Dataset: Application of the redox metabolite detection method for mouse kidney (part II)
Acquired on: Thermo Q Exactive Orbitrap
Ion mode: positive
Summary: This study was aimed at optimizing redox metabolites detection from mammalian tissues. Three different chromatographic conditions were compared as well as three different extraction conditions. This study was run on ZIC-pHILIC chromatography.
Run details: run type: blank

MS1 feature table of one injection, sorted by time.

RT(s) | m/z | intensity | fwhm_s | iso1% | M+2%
241 | 239.143 | 4.2e5 | 13 | - | -
241 | 253.180 | 3.7e5 | 66 | - | -
241 | 190.098 | 3.6e5 | 15 | - | -
241 | 146.027 | 3.1e5 | 12 | - | -
241 | 173.120 | 3.0e5 | 127 | - | -
241 | 365.193 | 2.6e5 | 60 | - | -
241 | 403.202 | 2.2e5 | 63 | - | -
241 | 639.245 | 1.6e5 | 18 | - | -
241 | 155.081 | 1.6e5 | 13 | - | -
241 | 148.084 | 1.6e5 | 15 | - | -
241 | 138.091 | 1.4e5 | 10 | - | -
241 | 232.169 | 1.4e5 | 29 | - | -
241 | 299.143 | 1.2e5 | 27 | - | -
241 | 90.055 | 1.1e5 | 16 | - | -
241 | 166.097 | 1.1e5 | 7 | - | -
243 | 312.128 | 3.1e5 | 21 | - | -
243 | 159.085 | 2.0e5 | 47 | - | -
243 | 111.117 | 1.8e5 | 158 | - | -
243 | 269.149 | 1.2e5 | 10 | - | -
244 | 349.197 | 2.1e5 | 49 | - | -
244 | 494.347 | 1.5e5 | 35 | - | -
244 | 238.091 | 1.5e5 | 12 | - | -
244 | 158.093 | 1.3e5 | 15 | - | -
246 | 271.132 | 5.7e5 | 10 | - | -
246 | 130.123 | 4.7e5 | 9 | - | -
246 | 128.082 | 2.9e5 | 21 | - | -
246 | 159.113 | 2.4e5 | 9 | - | -
246 | 117.066 | 2.2e5 | 7 | - | -
246 | 116.107 | 2.0e5 | 9 | - | -
246 | 118.086 | 1.9e5 | 25 | - | -
246 | 156.077 | 1.4e5 | 9 | - | -
249 | 391.190 | 5.6e5 | 96 | - | -
249 | 130.061 | 4.6e5 | 43 | - | -
249 | 89.071 | 1.9e5 | 9 | - | -
249 | 357.283 | 1.8e5 | 19 | - | -
249 | 211.097 | 1.4e5 | 25 | - | -
249 | 183.102 | 1.4e5 | 21 | - | -
250 | 154.086 | 4.1e5 | 18 | - | -
250 | 170.081 | 3.3e5 | 6 | - | -
250 | 131.070 | 2.1e5 | 13 | - | -
250 | 197.140 | 1.8e5 | 65 | - | -
250 | 230.139 | 1.7e5 | 9 | - | -
250 | 323.160 | 1.6e5 | 16 | - | -
252 | 212.115 | 3.6e5 | 46 | - | -
252 | 102.128 | 3.5e5 | 24 | - | -
252 | 289.176 | 3.2e5 | 16 | - | -
252 | 291.191 | 2.2e5 | 69 | - | -
252 | 186.149 | 1.7e5 | 29 | - | -
252 | 593.288 | 1.7e5 | 24 | - | -
252 | 421.200 | 1.6e5 | 27 | - | -
252 | 550.218 | 1.4e5 | 13 | - | -
252 | 175.119 | 1.3e5 | 19 | - | -
252 | 396.169 | 1.3e5 | 31 | - | -
252 | 185.165 | 1.1e5 | 12 | - | -
253 | 194.094 | 4.6e5 | 21 | - | -
253 | 195.084 | 4.1e5 | 12 | - | -
253 | 462.146 | 4.0e5 | 47 | - | -
253 | 370.234 | 3.8e5 | 10 | - | -
253 | 213.160 | 3.0e5 | 22 | - | -
253 | 188.092 | 2.6e5 | 57 | - | -
253 | 290.160 | 2.6e5 | 32 | - | -
253 | 330.154 | 2.6e5 | 75 | - | -
253 | 209.069 | 2.0e5 | 12 | - | -
253 | 324.180 | 1.9e5 | 19 | - | -
253 | 392.193 | 1.6e5 | 18 | - | -
253 | 184.108 | 1.5e5 | 15 | - | -
253 | 383.229 | 1.3e5 | 15 | - | -
253 | 229.086 | 1.2e5 | 10 | - | -
253 | 299.306 | 1.2e5 | 13 | - | -
255 | 658.250 | 5.5e5 | 25 | - | -
255 | 318.191 | 3.4e5 | 10 | - | -
255 | 212.062 | 3.0e5 | 15 | - | -
255 | 360.213 | 2.8e5 | 22 | - | -
255 | 281.149 | 2.4e5 | 72 | - | -
255 | 259.148 | 2.1e5 | 62 | - | -
255 | 304.300 | 2.1e5 | 29 | - | -
255 | 71.073 | 2.0e5 | 29 | - | -
255 | 245.121 | 1.9e5 | 16 | - | -
255 | 324.192 | 1.7e5 | 6 | - | -
255 | 197.154 | 1.5e5 | 18 | - | -
255 | 194.122 | 1.5e5 | 9 | - | -
255 | 166.107 | 1.4e5 | 35 | - | -
255 | 204.123 | 1.4e5 | 38 | - | -
255 | 127.050 | 1.4e5 | 16 | - | -
255 | 114.055 | 1.2e5 | 22 | - | -
255 | 210.170 | 1.1e5 | 15 | - | -
255 | 135.080 | 1.0e5 | 12 | - | -
256 | 212.011 | 5.0e5 | 24 | - | -
256 | 167.107 | 2.3e5 | 124 | - | -
256 | 271.151 | 2.0e5 | 47 | - | -
256 | 488.358 | 1.7e5 | 32 | - | -
256 | 260.149 | 1.6e5 | 18 | - | -
256 | 432.069 | 1.3e5 | 28 | - | -
256 | 464.143 | 1.2e5 | 18 | - | -
256 | 186.113 | 1.2e5 | 12 | - | -
257 | 579.688 | 2.2e5 | 10 | - | -
257 | 647.247 | 1.9e5 | 21 | - | -
257 | 374.181 | 1.5e5 | 31 | - | -
257 | 215.139 | 1.5e5 | 28 | - | -
257 | 453.151 | 1.2e5 | 13 | - | -
